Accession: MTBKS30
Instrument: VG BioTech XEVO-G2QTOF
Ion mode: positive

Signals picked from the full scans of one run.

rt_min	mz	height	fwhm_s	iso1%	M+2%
5.34	747.142	4.1e2	1	48	-
5.34	299.202	3.6e2	1	-	-
5.34	1139.388	6.8e2	1	-	-
5.34	207.066	4.9e2	3	-	-
5.34	109.101	3.7e2	1	-	-
5.35	466.196	7.1e2	1	-	-
5.35	467.171	3.8e2	1	-	-
5.35	1217.345	3.6e2	1	-	-
5.35	738.350	5.2e2	2	-	-
5.35	137.097	3.7e2	2	-	-
5.35	475.170	3.6e2	1	-	-
5.36	1138.383	7.0e2	1	-	-
5.36	441.301	5.0e2	2	-	-
5.36	628.263	5.4e2	1	53	-
5.36	553.248	7.8e2	4	-	-
5.37	611.158	4.6e2	1	-	-
5.37	454.269	3.9e2	1	-	-
5.37	725.378	4.7e2	1	-	-
5.37	646.276	3.7e2	3	-	-
5.37	301.214	4.2e2	0	-	-
5.38	483.195	8.3e2	2	-	-
5.38	553.235	5.3e2	1	-	-
5.38	512.208	5.1e2	1	-	-
5.38	441.296	3.5e2	1	27	-
5.39	725.375	4.6e2	1	-	-
5.39	737.346	4.4e2	1	-	-
5.39	566.217	4.4e2	1	-	-
5.40	610.162	4.9e2	1	-	-
5.40	158.961	8.9e2	8	-	-
5.40	691.223	8.1e2	2	53	-
5.41	527.191	3.9e2	2	-	-
5.42	566.212	6.9e2	1	-	-
5.42	679.245	4.9e2	1	-	-
5.42	609.149	4.3e2	1	-	-
5.42	110.020	4.2e2	1	-	-
5.42	672.216	6.5e2	3	-	-
5.42	648.416	6.0e2	3	-	-
5.42	679.264	9.7e2	2	-	-
5.42	169.978	3.9e2	1	-	-
5.43	207.066	3.6e2	2	-	-
